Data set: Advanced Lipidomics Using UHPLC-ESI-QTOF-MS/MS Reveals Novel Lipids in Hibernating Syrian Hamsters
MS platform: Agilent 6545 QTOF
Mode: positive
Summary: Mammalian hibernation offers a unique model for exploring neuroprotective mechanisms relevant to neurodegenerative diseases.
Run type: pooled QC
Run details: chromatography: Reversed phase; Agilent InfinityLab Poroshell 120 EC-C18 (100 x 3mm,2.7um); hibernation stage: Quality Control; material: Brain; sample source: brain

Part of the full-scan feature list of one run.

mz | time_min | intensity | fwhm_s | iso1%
882.762 | 12.53 | 9.0e2 | 4 | -
148.097 | 12.53 | 8.0e2 | 14 | -
1092.867 | 12.54 | 5.0e3 | 5 | 72
725.641 | 12.54 | 3.5e3 | 14 | 55
683.596 | 12.54 | 1.0e3 | 4 | -
399.356 | 12.54 | 8.5e2 | 10 | -
465.388 | 12.54 | 8.3e2 | 7 | -
805.696 | 12.54 | 7.6e2 | 6 | -
830.698 | 12.56 | 5.1e3 | 7 | 52
732.617 | 12.56 | 4.8e3 | 5 | 49
856.712 | 12.56 | 4.5e3 | 9 | 44
1473.974 | 12.56 | 2.8e3 | 5 | 91
625.519 | 12.56 | 2.8e3 | 7 | 42
852.749 | 12.56 | 2.6e3 | 29 | -
1451.990 | 12.56 | 2.6e3 | 6 | 98
753.547 | 12.56 | 1.7e3 | 5 | -
739.639 | 12.56 | 1.7e3 | 4 | -
1495.956 | 12.56 | 1.6e3 | 4 | -
860.639 | 12.56 | 1.1e3 | 42 | -
888.751 | 12.56 | 9.5e2 | 6 | -
809.733 | 12.56 | 9.0e2 | 22 | -
119.090 | 12.56 | 8.0e2 | 31 | -
457.321 | 12.58 | 3.7e3 | 30 | 36
855.705 | 12.58 | 3.0e3 | 16 | -
1499.990 | 12.58 | 2.8e3 | 8 | 96
1478.006 | 12.58 | 2.5e3 | 7 | 88
1068.867 | 12.58 | 2.3e3 | 5 | 75
1042.850 | 12.58 | 2.2e3 | 4 | -
410.324 | 12.58 | 1.6e3 | 34 | -
444.308 | 12.58 | 1.5e3 | 51 | -
1521.971 | 12.58 | 1.5e3 | 6 | -
868.748 | 12.58 | 1.4e3 | 17 | -
680.664 | 12.58 | 8.4e2 | 15 | -
804.685 | 12.58 | 8.3e2 | 11 | -
429.289 | 12.59 | 5.0e3 | 29 | -
1203.334 | 12.59 | 4.1e3 | 5 | 87
898.726 | 12.59 | 3.2e3 | 8 | 61
1202.333 | 12.59 | 3.1e3 | 6 | -
575.503 | 12.59 | 3.0e3 | 6 | 35
1102.887 | 12.59 | 1.5e3 | 6 | 77
956.780 | 12.59 | 1.3e3 | 7 | -
751.655 | 12.59 | 1.1e3 | 8 | -
823.746 | 12.59 | 1.0e3 | 25 | -
992.940 | 12.59 | 9.1e2 | 10 | -
921.864 | 12.59 | 9.0e2 | 15 | -
635.644 | 12.59 | 8.4e2 | 26 | -
194.119 | 12.59 | 8.1e2 | 30 | -
1076.805 | 12.59 | 7.8e2 | 4 | -
747.640 | 12.61 | 4.1e3 | 6 | 52
737.557 | 12.61 | 2.9e3 | 5 | 55
1427.993 | 12.61 | 2.4e3 | 4 | -
866.764 | 12.61 | 2.3e3 | 25 | 80
800.715 | 12.61 | 2.1e3 | 4 | -
777.669 | 12.61 | 1.1e3 | 13 | -
1077.873 | 12.61 | 1.1e3 | 8 | -
110.084 | 12.61 | 9.8e2 | 14 | -
930.763 | 12.63 | 5.2e3 | 6 | 52
601.519 | 12.63 | 3.1e3 | 7 | 38
1449.974 | 12.63 | 2.0e3 | 5 | -
894.693 | 12.63 | 1.9e3 | 7 | 52
985.767 | 12.63 | 1.6e3 | 16 | 63
780.752 | 12.63 | 1.4e3 | 5 | -
882.787 | 12.63 | 9.1e2 | 12 | -
649.659 | 12.63 | 8.1e2 | 30 | -
710.712 | 12.64 | 2.9e3 | 5 | 52
723.640 | 12.64 | 2.4e3 | 4 | -
1454.004 | 12.64 | 1.6e3 | 8 | 91
392.288 | 12.64 | 1.1e3 | 205 | -
846.689 | 12.64 | 1.1e3 | 8 | 70
810.725 | 12.64 | 1.1e3 | 19 | -
653.646 | 12.64 | 9.7e2 | 9 | -
826.715 | 12.64 | 9.4e2 | 26 | -
1026.788 | 12.64 | 8.0e2 | 4 | -
865.761 | 12.66 | 3.4e3 | 26 | -
754.738 | 12.66 | 2.4e3 | 6 | 57
817.702 | 12.66 | 1.7e3 | 4 | 67
1183.393 | 12.66 | 1.6e3 | 6 | 110
722.712 | 12.66 | 1.4e3 | 7 | -
1504.019 | 12.66 | 1.2e3 | 8 | 84
814.676 | 12.66 | 1.1e3 | 16 | -
1526.002 | 12.66 | 1.0e3 | 8 | -
608.385 | 12.66 | 1.0e3 | 342 | -
1144.366 | 12.66 | 1.0e3 | 5 | -
649.518 | 12.66 | 9.4e2 | 4 | -
336.311 | 12.66 | 8.7e2 | 42 | -
718.667 | 12.66 | 8.3e2 | 4 | -
683.629 | 12.68 | 9.1e3 | 6 | 42
647.559 | 12.68 | 3.8e3 | 7 | 45
453.430 | 12.68 | 2.9e3 | 6 | -
663.532 | 12.68 | 1.7e3 | 6 | 41
625.582 | 12.68 | 1.3e3 | 6 | -
433.285 | 12.68 | 8.3e2 | 11 | -
642.602 | 12.69 | 3.9e3 | 6 | 51
699.657 | 12.69 | 1.2e3 | 12 | -
658.633 | 12.69 | 8.7e2 | 4 | -
1052.803 | 12.69 | 7.8e2 | 4 | -
934.879 | 12.71 | 7.0e3 | 9 | 59
1080.902 | 12.71 | 1.3e3 | 4 | -
393.008 | 12.71 | 8.0e2 | 6 | -
1277.352 | 12.73 | 3.5e3 | 5 | 109
